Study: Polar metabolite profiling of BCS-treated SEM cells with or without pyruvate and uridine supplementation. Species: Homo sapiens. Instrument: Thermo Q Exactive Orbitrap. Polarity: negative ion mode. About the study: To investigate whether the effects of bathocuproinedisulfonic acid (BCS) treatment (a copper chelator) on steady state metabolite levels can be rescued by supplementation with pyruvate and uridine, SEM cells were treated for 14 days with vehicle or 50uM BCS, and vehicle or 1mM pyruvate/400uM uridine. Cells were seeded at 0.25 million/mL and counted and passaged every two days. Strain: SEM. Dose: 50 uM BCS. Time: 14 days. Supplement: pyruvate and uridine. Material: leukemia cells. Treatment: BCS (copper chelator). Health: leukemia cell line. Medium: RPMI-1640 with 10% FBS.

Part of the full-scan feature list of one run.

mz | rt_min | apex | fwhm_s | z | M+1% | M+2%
402.967 | 3.56 | 1.6e5 | 11 | - | - | -
404.930 | 3.56 | 1.5e5 | 21 | - | - | -
297.153 | 3.56 | 1.4e5 | 6 | - | - | -
368.973 | 3.56 | 1.3e5 | 22 | - | - | -
309.171 | 3.56 | 1.2e5 | 6 | - | - | -
179.000 | 3.59 | 4.6e5 | 30 | - | - | -
184.969 | 3.59 | 4.1e5 | 7 | - | - | -
113.960 | 3.59 | 2.7e5 | 16 | - | - | -
275.987 | 3.59 | 2.4e5 | 24 | - | - | -
108.995 | 3.59 | 2.0e5 | 7 | - | - | -
152.938 | 3.59 | 1.8e5 | 13 | - | - | -
184.894 | 3.59 | 1.6e5 | 16 | - | - | -
261.149 | 3.59 | 1.3e5 | 4 | - | - | -
426.704 | 3.61 | 3.8e5 | 15 | - | - | -
394.756 | 3.61 | 3.4e5 | 3 | - | - | -
190.970 | 3.61 | 4.8e5 | 10 | - | - | -
220.179 | 3.61 | 4.8e5 | 9 | - | - | -
106.736 | 3.61 | 3.5e5 | 25 | - | - | -
384.943 | 3.61 | 3.4e5 | 14 | - | - | -
144.959 | 3.61 | 3.2e5 | 19 | - | - | -
122.994 | 3.61 | 3.2e5 | 6 | - | - | -
427.164 | 3.61 | 3.1e5 | 6 | - | - | -
341.957 | 3.61 | 1.7e5 | 9 | - | - | -
167.988 | 3.64 | 7.0e5 | 35 | - | - | -
209.003 | 3.64 | 5.2e5 | 58 | - | - | -
139.963 | 3.64 | 4.1e5 | 15 | - | - | -
155.963 | 3.64 | 4.0e5 | 16 | - | - | -
426.998 | 3.66 | 7.9e5 | 22 | - | - | -
101.024 | 3.66 | 9.5e5 | 10 | - | - | -
260.923 | 3.66 | 5.2e5 | 30 | - | - | -
212.965 | 3.66 | 4.8e5 | 12 | - | - | -
83.991 | 3.66 | 2.4e5 | 6 | - | - | -
143.966 | 3.66 | 2.3e5 | 15 | - | - | -
431.934 | 3.66 | 2.3e5 | 14 | - | - | -
111.009 | 3.69 | 1.0e6 | 16 | - | - | -
106.996 | 3.69 | 6.8e5 | 10 | - | - | -
156.966 | 3.69 | 6.1e5 | 31 | - | - | -
130.023 | 3.69 | 5.1e5 | 9 | - | - | -
191.020 | 3.69 | 3.8e5 | 28 | - | - | -
153.039 | 3.69 | 2.8e5 | 9 | - | - | -
87.996 | 3.69 | 2.5e5 | 6 | - | - | -
179.055 | 3.69 | 2.1e5 | 6 | - | - | -
230.962 | 3.69 | 2.0e5 | 19 | - | - | -
99.009 | 3.71 | 8.4e5 | 15 | - | - | -
340.953 | 3.71 | 7.3e5 | 31 | - | - | -
127.971 | 3.71 | 6.2e5 | 25 | - | - | -
92.014 | 3.71 | 5.1e5 | 13 | - | - | -
155.988 | 3.71 | 3.2e5 | 9 | - | - | -
229.999 | 3.73 | 1.5e5 | 6 | - | - | -
229.954 | 3.73 | 5.9e5 | 10 | - | - | -
73.029 | 3.73 | 4.2e5 | 12 | - | - | -
136.004 | 3.76 | 1.1e6 | 37 | - | - | -
82.996 | 3.76 | 7.6e5 | 7 | - | - | -
618.958 | 3.76 | 6.5e5 | 19 | - | - | -
430.940 | 3.76 | 3.8e5 | 13 | - | - | -
396.174 | 3.76 | 3.7e5 | 6 | - | - | -
383.950 | 3.76 | 3.6e5 | 22 | - | - | -
257.868 | 3.78 | 1.1e6 | 7 | - | - | -
128.964 | 3.78 | 9.7e5 | 32 | - | - | -
416.947 | 3.78 | 5.6e5 | 16 | - | - | -
155.966 | 3.81 | 1.5e6 | 67 | - | - | -
268.046 | 3.81 | 1.4e6 | 32 | - | - | -
294.960 | 3.81 | 1.3e6 | 45 | - | - | -
151.963 | 3.81 | 9.8e5 | 38 | - | - | -
230.947 | 3.81 | 9.5e5 | 31 | - | - | -
234.969 | 3.81 | 5.0e5 | 8 | - | - | -
155.976 | 3.83 | 1.2e6 | 28 | - | - | -
261.958 | 3.83 | 9.3e5 | 25 | - | - | -
106.996 | 3.86 | 1.4e6 | 10 | - | - | -
153.988 | 3.86 | 9.7e5 | 6 | - | - | -
87.996 | 3.86 | 8.7e5 | 6 | - | - | -
151.994 | 3.86 | 6.5e5 | 6 | - | - | -
154.996 | 3.86 | 5.8e5 | 9 | - | - | -
258.025 | 3.86 | 5.1e5 | 7 | - | - | -
394.742 | 3.88 | 8.5e5 | 3 | - | - | -
257.864 | 3.88 | 5.8e5 | 10 | - | - | -
94.996 | 3.88 | 1.5e6 | 15 | - | - | -
189.992 | 3.88 | 8.5e5 | 9 | - | - | -
198.986 | 3.88 | 6.4e5 | 7 | - | - | -
200.013 | 3.88 | 4.7e5 | 9 | - | - | -
259.095 | 3.90 | 3.6e5 | 4 | - | - | -
153.988 | 3.91 | 1.2e6 | 9 | - | - | -
153.007 | 3.91 | 1.1e6 | 40 | - | - | -
206.990 | 3.91 | 8.2e5 | 6 | - | - | -
231.954 | 3.91 | 4.5e5 | 5 | - | - | -
197.481 | 3.93 | 1.3e6 | 12 | - | - | -
87.996 | 3.93 | 1.1e6 | 6 | - | - | -
108.003 | 3.93 | 8.4e5 | 10 | - | - | -
152.971 | 3.93 | 7.3e5 | 6 | - | - | -
88.106 | 3.93 | 7.2e5 | 7 | - | - | -
143.108 | 3.93 | 6.2e5 | 6 | - | - | -
273.999 | 3.93 | 5.0e5 | 6 | - | - | -
167.005 | 3.95 | 7.2e5 | 7 | - | - | -
214.995 | 3.98 | 7.6e5 | 6 | - | - | -
184.022 | 3.98 | 6.8e5 | 13 | - | - | -
138.942 | 3.98 | 5.2e5 | 6 | - | - | -
114.968 | 4.00 | 1.2e6 | 44 | - | - | -
200.983 | 4.00 | 5.9e5 | 6 | - | - | -
335.017 | 4.00 | 5.7e5 | 6 | - | - | -
241.974 | 4.03 | 9.8e5 | 10 | - | - | -
618.957 | 4.03 | 6.6e5 | 10 | - | - | -
243.988 | 4.05 | 6.4e5 | 12 | - | - | -
154.996 | 4.05 | 1.4e6 | 12 | - | - | -
823.915 | 4.05 | 1.4e6 | 19 | - | - | -
198.986 | 4.05 | 9.1e5 | 12 | - | - | -
155.989 | 4.05 | 5.9e5 | 6 | - | - | -
243.985 | 4.08 | 1.4e6 | 9 | - | - | -
200.013 | 4.08 | 1.0e6 | 7 | - | - | -
82.996 | 4.08 | 8.4e5 | 18 | - | - | -
87.996 | 4.10 | 1.5e6 | 7 | - | - | -
153.988 | 4.10 | 1.4e6 | 12 | - | - | -
260.969 | 4.10 | 9.3e5 | 9 | - | - | -
307.015 | 4.12 | 8.9e5 | 18 | - | - | -
155.976 | 4.13 | 1.5e6 | 18 | - | - | -
138.991 | 4.13 | 1.5e6 | 16 | - | - | -
262.988 | 4.13 | 1.5e6 | 22 | - | - | -
149.997 | 4.13 | 1.4e6 | 15 | - | - | -
94.980 | 4.13 | 8.6e5 | 9 | - | - | -
188.984 | 4.13 | 7.1e5 | 9 | - | - | -
258.085 | 4.14 | 1.3e6 | 6 | - | - | -
594.978 | 4.15 | 7.6e5 | 4 | - | - | -
307.022 | 4.17 | 1.2e6 | 26 | - | - | -
197.977 | 4.17 | 1.3e6 | 7 | - | - | -
364.992 | 4.17 | 7.2e5 | 7 | - | - | -
164.017 | 4.20 | 1.3e6 | 9 | - | - | -
202.987 | 4.20 | 1.1e6 | 10 | - | - | -
154.996 | 4.20 | 9.8e5 | 6 | - | - | -
88.106 | 4.20 | 8.8e5 | 18 | - | - | -
259.949 | 4.22 | 5.8e5 | 18 | - | - | -
180.988 | 4.22 | 9.9e5 | 6 | - | - | -
138.942 | 4.22 | 8.5e5 | 13 | - | - | -
175.485 | 4.25 | 1.3e6 | 6 | - | - | -
824.910 | 4.25 | 1.2e6 | 9 | - | - | -
88.107 | 4.25 | 9.6e5 | 22 | - | - | -
795.940 | 4.25 | 8.6e5 | 9 | - | - | -
396.021 | 4.27 | 1.1e6 | 32 | - | - | -
293.967 | 4.27 | 1.4e6 | 10 | - | - | -
91.022 | 4.27 | 9.8e5 | 12 | - | - | -
229.016 | 4.27 | 9.3e5 | 20 | - | - | -
108.003 | 4.27 | 9.1e5 | 16 | - | - | -
170.991 | 4.30 | 1.2e6 | 10 | - | - | -
202.013 | 4.30 | 9.4e5 | 6 | - | - | -
307.128 | 4.30 | 9.1e5 | 10 | - | - | -
114.968 | 4.30 | 8.9e5 | 7 | - | - | -
618.959 | 4.30 | 6.2e5 | 6 | - | - | -
167.005 | 4.32 | 1.3e6 | 13 | - | - | -
257.937 | 4.34 | 1.4e6 | 12 | - | - | -
141.985 | 4.35 | 1.2e6 | 10 | - | - | -
94.980 | 4.35 | 9.5e5 | 6 | - | - | -
179.995 | 4.37 | 1.1e6 | 12 | - | - | -
175.982 | 4.37 | 1.1e6 | 6 | - | - | -
275.013 | 4.37 | 9.6e5 | 20 | - | - | -
353.975 | 4.37 | 9.1e5 | 15 | - | - | -
364.992 | 4.37 | 6.9e5 | 7 | - | - | -
258.026 | 4.39 | 1.3e6 | 8 | - | - | -
260.969 | 4.39 | 1.3e6 | 7 | - | - | -
138.942 | 4.39 | 1.1e6 | 6 | - | - | -
258.025 | 4.41 | 1.1e6 | 22 | - | - | -
188.984 | 4.42 | 1.2e6 | 16 | - | - | -
198.986 | 4.42 | 1.2e6 | 9 | - | - | -
243.988 | 4.44 | 9.4e5 | 10 | - | - | -
155.976 | 4.44 | 1.4e6 | 6 | - | - | -
218.990 | 4.44 | 8.9e5 | 7 | - | - | -
149.997 | 4.44 | 8.3e5 | 7 | - | - | -
352.981 | 4.47 | 1.4e6 | 41 | - | - | -
263.972 | 4.47 | 8.5e5 | 25 | - | - | -
214.995 | 4.49 | 1.4e6 | 16 | - | - | -
88.106 | 4.49 | 1.3e6 | 13 | - | - | -
155.989 | 4.49 | 1.0e6 | 6 | - | - | -
151.994 | 4.49 | 1.0e6 | 9 | - | - | -
200.013 | 4.52 | 1.5e6 | 28 | - | - | -
278.983 | 4.52 | 1.3e6 | 22 | - | - | -
168.045 | 4.52 | 1.3e6 | 16 | - | - | -
126.986 | 4.52 | 8.7e5 | 6 | - | - | -
241.974 | 4.54 | 1.5e6 | 12 | - | - | -
184.023 | 4.54 | 1.4e6 | 25 | - | - | -
202.987 | 4.54 | 1.4e6 | 7 | - | - | -
88.106 | 4.56 | 1.3e6 | 13 | - | - | -
139.029 | 4.59 | 1.2e6 | 25 | - | - | -
307.015 | 4.61 | 1.1e6 | 7 | - | - | -
291.957 | 4.61 | 8.1e5 | 4 | - | - | -
257.930 | 4.63 | 8.2e5 | 6 | - | - | -
207.982 | 4.64 | 1.5e6 | 15 | - | - | -
229.998 | 4.64 | 1.2e6 | 6 | - | - | -
138.942 | 4.66 | 1.2e6 | 29 | - | - | -
151.993 | 4.66 | 1.1e6 | 10 | - | - | -
168.045 | 4.66 | 1.1e6 | 9 | - | - | -
303.957 | 4.71 | 6.6e5 | 7 | - | - | -
350.953 | 4.71 | 6.4e5 | 7 | - | - | -
258.874 | 4.73 | 9.0e5 | 10 | - | - | -
259.949 | 4.75 | 6.5e5 | 13 | - | - | -
88.107 | 4.76 | 1.5e6 | 12 | - | - | -
154.996 | 4.76 | 1.3e6 | 7 | - | - | -
176.984 | 4.76 | 1.2e6 | 7 | - | - | -
275.013 | 4.78 | 1.1e6 | 8 | - | - | -
273.965 | 4.81 | 1.1e6 | 6 | - | - | -
306.843 | 4.81 | 9.0e5 | 4 | - | - | -
364.991 | 4.83 | 9.4e5 | 6 | - | - | -
186.957 | 4.83 | 1.1e6 | 6 | - | - | -
260.013 | 4.85 | 9.5e5 | 32 | - | - | -
350.953 | 4.85 | 6.4e5 | 6 | - | - | -
155.976 | 4.88 | 1.0e6 | 6 | - | - | -
305.978 | 4.91 | 1.3e6 | 6 | - | - | -
241.974 | 4.91 | 1.2e6 | 25 | - | - | -
307.127 | 4.93 | 9.7e5 | 16 | - | - | -
278.983 | 4.93 | 1.5e6 | 21 | - | - | -
198.986 | 4.93 | 1.4e6 | 22 | - | - | -
278.996 | 4.97 | 4.9e5 | 6 | - | - | -
229.998 | 4.98 | 1.5e6 | 15 | - | - | -
353.974 | 4.98 | 1.3e6 | 11 | - | - | -
263.973 | 4.98 | 7.2e5 | 10 | - | - | -
78.905 | 5.00 | 1.4e6 | 97 | - | - | -
275.013 | 5.00 | 1.1e6 | 6 | - | - | -
303.957 | 5.05 | 7.9e5 | 28 | - | - | -
263.972 | 5.12 | 9.7e5 | 22 | - | - | -
168.045 | 5.13 | 1.4e6 | 7 | - | - | -
241.974 | 5.20 | 1.3e6 | 10 | - | - | -
202.987 | 5.20 | 1.1e6 | 6 | - | - | -
306.843 | 5.22 | 1.0e6 | 6 | - | - | -
278.983 | 5.25 | 1.3e6 | 10 | - | - | -
260.013 | 5.27 | 1.1e6 | 12 | - | - | -
197.006 | 5.27 | 1.0e6 | 6 | - | - | -
307.015 | 5.29 | 1.4e6 | 10 | - | - | -
259.963 | 5.32 | 9.9e5 | 9 | - | - | -
228.008 | 5.34 | 1.2e6 | 19 | - | - | -
307.129 | 5.36 | 1.2e6 | 8 | - | - | -
197.481 | 5.37 | 1.3e6 | 6 | - | - | -
155.976 | 5.37 | 1.2e6 | 7 | - | - | -
229.999 | 5.39 | 1.5e6 | 23 | - | - | -
176.984 | 5.39 | 1.2e6 | 10 | - | - | -
138.942 | 5.39 | 1.2e6 | 12 | - | - | -
306.843 | 5.39 | 1.2e6 | 4 | - | - | -
275.013 | 5.42 | 1.2e6 | 23 | - | - | -
231.995 | 5.42 | 1.0e6 | 6 | - | - | -
258.873 | 5.44 | 1.0e6 | 8 | - | - | -
395.756 | 5.44 | 1.0e6 | 6 | - | - | -
307.015 | 5.46 | 1.3e6 | 6 | - | - | -
200.013 | 5.47 | 1.1e6 | 6 | - | - | -
260.013 | 5.49 | 8.8e5 | 6 | - | - | -
241.974 | 5.49 | 1.4e6 | 8 | - | - | -
140.990 | 5.52 | 1.4e6 | 16 | - | - | -
258.100 | 5.54 | 1.3e6 | 6 | - | - | -
352.981 | 5.54 | 1.3e6 | 6 | - | - | -
76.748 | 5.56 | 9.2e5 | 6 | - | - | -
263.973 | 5.56 | 9.1e5 | 10 | - | - | -
257.937 | 5.58 | 1.4e6 | 23 | - | - | -
258.025 | 5.59 | 1.2e6 | 10 | - | - | -
260.013 | 5.61 | 7.7e5 | 12 | - | - | -
168.045 | 5.61 | 1.4e6 | 6 | - | - | -
205.982 | 5.61 | 1.3e6 | 4 | - | - | -
229.999 | 5.66 | 5.8e5 | 6 | - | - | -
395.762 | 5.66 | 8.0e5 | 6 | - | - | -
120.999 | 5.71 | 1.4e6 | 19 | - | - | -
126.986 | 5.71 | 1.2e6 | 7 | - | - | -
182.995 | 5.73 | 9.1e5 | 19 | - | - | -
214.009 | 5.73 | 5.3e5 | 6 | - | - | -
594.978 | 5.75 | 9.9e5 | 13 | 1 | 31 | -
586.992 | 5.76 | 1.4e6 | 25 | 1 | 22 | -
182.999 | 5.76 | 1.1e6 | 21 | - | - | -
248.973 | 5.76 | 4.4e5 | 5 | - | - | -
246.019 | 5.76 | 2.8e5 | 5 | - | - | -
165.997 | 5.78 | 7.5e5 | 18 | - | - | -
286.919 | 5.78 | 6.4e5 | 41 | - | - | -
168.008 | 5.78 | 5.5e5 | 24 | - | - | -
101.061 | 5.78 | 3.9e5 | 141 | - | - | -
596.979 | 5.78 | 2.0e5 | 6 | - | - | -
297.047 | 5.80 | 3.7e5 | 10 | - | - | -
246.005 | 5.80 | 1.7e5 | 9 | - | - | -
183.987 | 5.81 | 6.0e5 | 9 | - | - | -
293.175 | 5.81 | 5.6e5 | 34 | - | - | -
256.236 | 5.81 | 4.0e5 | 146 | - | - | -
165.019 | 5.81 | 3.5e5 | 19 | - | - | -
625.952 | 5.81 | 3.0e5 | 21 | - | - | -
294.993 | 5.81 | 2.8e5 | 10 | - | - | -
136.040 | 5.81 | 2.6e5 | 143 | - | - | -
237.124 | 5.81 | 2.2e5 | 4 | - | - | -
371.066 | 5.81 | 2.0e5 | 13 | - | - | -
584.976 | 5.81 | 1.7e5 | 20 | - | - | -
322.981 | 5.81 | 1.5e5 | 9 | - | - | -
381.990 | 5.83 | 3.4e5 | 18 | - | - | -
256.974 | 5.83 | 1.5e6 | 4 | - | - | -
226.009 | 5.83 | 1.3e6 | 4 | - | - | -
301.010 | 5.83 | 1.2e6 | 3 | - | - | -
289.037 | 5.83 | 9.9e5 | 3 | - | - | -
150.002 | 5.83 | 7.0e5 | 7 | - | - | -
197.996 | 5.83 | 6.6e5 | 6 | - | - | -
416.947 | 5.83 | 5.4e5 | 8 | - | - | -
196.040 | 5.83 | 4.6e5 | 10 | - | - | -
226.018 | 5.83 | 4.4e5 | 3 | - | - | -
776.962 | 5.83 | 4.1e5 | 7 | - | - | -
277.944 | 5.83 | 4.0e5 | 9 | - | - | -
321.001 | 5.83 | 3.9e5 | 8 | - | - | -
244.007 | 5.83 | 3.5e5 | 4 | - | - | -
197.913 | 5.83 | 3.0e5 | 4 | - | - | -
198.061 | 5.83 | 2.8e5 | 9 | - | - | -
311.169 | 5.83 | 2.7e5 | 38 | - | - | -
242.176 | 5.83 | 2.4e5 | 3 | - | - | -
154.048 | 5.83 | 2.3e5 | 12 | - | - | -
200.986 | 5.83 | 1.6e5 | 9 | - | - | -
101.024 | 5.86 | 4.6e5 | 4 | - | - | -
288.917 | 5.86 | 2.9e5 | 28 | - | - | -
271.035 | 5.86 | 1.6e5 | 9 | - | - | -
580.999 | 5.86 | 8.6e4 | 13 | - | - | -
247.026 | 5.86 | 7.6e4 | 4 | - | - | -
269.024 | 5.88 | 7.3e4 | 12 | - | - | -
283.264 | 5.88 | 1.3e6 | 142 | 1 | 23 | -
166.054 | 5.88 | 3.6e5 | 27 | - | - | -
369.003 | 5.88 | 3.0e5 | 9 | - | - | -
103.040 | 5.88 | 2.0e5 | 6 | - | - | -
145.051 | 5.88 | 1.9e5 | 48 | - | - | -
114.019 | 5.88 | 1.8e5 | 48 | - | - | -
74.991 | 5.88 | 1.6e5 | 10 | - | - | -
372.972 | 5.88 | 1.6e5 | 3 | - | - | -
139.010 | 5.88 | 1.4e5 | 7 | - | - | -
257.868 | 5.88 | 1.1e5 | 4 | - | - | -
269.211 | 5.88 | 9.3e4 | 6 | - | - | -
261.149 | 5.88 | 8.9e4 | 4 | - | - | -
75.009 | 5.91 | 6.7e5 | 25 | - | - | -
353.007 | 5.91 | 4.1e5 | 64 | - | - | -
76.970 | 5.91 | 1.9e5 | 16 | - | - | -
472.943 | 5.91 | 1.0e5 | 7 | - | - | -
325.185 | 5.93 | 2.0e5 | 36 | - | - | -
362.970 | 5.93 | 1.7e5 | 10 | - | - | -
261.061 | 5.93 | 1.6e5 | 4 | - | - | -
265.148 | 5.93 | 9.9e4 | 9 | - | - | -
197.914 | 5.93 | 7.9e4 | 6 | - | - | -
585.983 | 5.93 | 7.9e4 | 6 | - | - | -
400.033 | 5.93 | 7.3e4 | 17 | - | - | -
73.029 | 5.96 | 3.0e5 | 24 | - | - | -
249.150 | 5.96 | 1.7e5 | 17 | - | - | -
154.996 | 5.96 | 1.7e5 | 13 | - | - | -
245.039 | 5.96 | 1.3e5 | 9 | - | - | -
127.076 | 5.96 | 1.3e5 | 13 | - | - | -
185.118 | 5.96 | 1.1e5 | 9 | - | - | -
469.010 | 5.96 | 8.9e4 | 6 | - | - | -
372.955 | 5.96 | 6.7e4 | 10 | - | - | -
87.009 | 5.98 | 1.0e6 | 9 | - | - | -
153.992 | 5.98 | 3.2e5 | 13 | - | - | -
144.030 | 5.98 | 2.5e5 | 22 | - | - | -
460.901 | 5.98 | 1.3e5 | 22 | - | - | -
418.044 | 5.98 | 1.3e5 | 11 | - | - | -
218.024 | 5.98 | 1.2e5 | 21 | - | - | -
96.970 | 5.98 | 9.5e4 | 6 | - | - | -
377.054 | 5.98 | 9.3e4 | 3 | - | - | -
297.153 | 5.98 | 9.2e4 | 13 | - | - | -
129.058 | 5.98 | 9.1e4 | 21 | - | - | -
213.186 | 5.98 | 9.0e4 | 6 | - | - | -
275.996 | 5.98 | 8.0e4 | 9 | - | - | -
235.170 | 5.98 | 7.9e4 | 7 | - | - | -
247.025 | 5.98 | 7.8e4 | 9 | - | - | -
390.036 | 6.00 | 1.2e6 | 27 | - | - | -
373.022 | 6.00 | 3.0e5 | 28 | - | - | -
415.009 | 6.00 | 1.4e5 | 22 | - | - | -
744.987 | 6.01 | 1.4e5 | 10 | - | - | -
94.996 | 6.01 | 1.4e5 | 19 | - | - | -
84.009 | 6.01 | 1.0e5 | 6 | - | - | -
201.113 | 6.01 | 1.0e5 | 6 | - | - | -
205.160 | 6.01 | 9.3e4 | 7 | - | - | -
275.135 | 6.01 | 8.4e4 | 13 | - | - | -
281.051 | 6.02 | 7.7e4 | 12 | - | - | -
124.988 | 6.03 | 2.7e5 | 22 | - | - | -
72.993 | 6.03 | 1.4e5 | 25 | - | - | -
122.007 | 6.03 | 1.3e5 | 7 | - | - | -
322.981 | 6.03 | 1.1e5 | 12 | - | - | -
177.092 | 6.03 | 1.1e5 | 73 | - | - | -
503.196 | 6.03 | 7.2e4 | 13 | - | - | -
118.030 | 6.03 | 7.1e4 | 6 | - | - | -
90.750 | 6.03 | 7.0e4 | 10 | - | - | -
298.048 | 6.03 | 6.4e4 | 16 | - | - | -
383.047 | 6.05 | 1.3e6 | 31 | 1 | 14 | 5
362.955 | 6.05 | 1.1e5 | 10 | - | - | -
381.079 | 6.05 | 6.0e4 | 12 | - | - | -
87.009 | 6.05 | 1.2e6 | 7 | - | - | -
83.014 | 6.05 | 1.0e6 | 24 | - | - | -
364.052 | 6.05 | 6.6e5 | 17 | 1 | 24 | -
71.014 | 6.05 | 6.4e5 | 31 | - | - | -
365.036 | 6.05 | 6.1e5 | 16 | - | - | -
226.996 | 6.05 | 5.7e5 | 25 | - | - | -
208.986 | 6.05 | 4.7e5 | 22 | - | - | -
219.015 | 6.05 | 3.9e5 | 19 | - | - | -
401.057 | 6.05 | 3.8e5 | 24 | - | - | -
100.012 | 6.05 | 2.2e5 | 27 | - | - | -
172.025 | 6.05 | 1.7e5 | 21 | - | - | -
245.039 | 6.05 | 1.1e5 | 5 | - | - | -
100.004 | 6.05 | 1.0e5 | 19 | - | - | -
275.038 | 6.05 | 9.7e4 | 49 | - | - | -
147.027 | 6.05 | 9.4e4 | 6 | - | - | -
528.047 | 6.05 | 9.4e4 | 4 | - | - | -
395.168 | 6.07 | 1.4e5 | 6 | - | - | -
394.746 | 6.07 | 1.4e5 | 6 | - | - | -
608.975 | 6.07 | 1.0e5 | 27 | - | - | -
273.976 | 6.08 | 1.4e6 | 3 | - | - | -
426.937 | 6.08 | 1.1e6 | 3 | 1 | 14 | -
303.974 | 6.08 | 1.1e6 | 3 | - | - | -
261.980 | 6.08 | 7.6e5 | 4 | - | - | -
231.990 | 6.08 | 6.7e5 | 3 | - | - | -
260.980 | 6.08 | 6.5e5 | 4 | - | - | -
233.981 | 6.08 | 5.9e5 | 3 | - | - | -
87.885 | 6.08 | 5.5e5 | 6 | - | - | -
227.005 | 6.08 | 4.9e5 | 3 | - | - | -
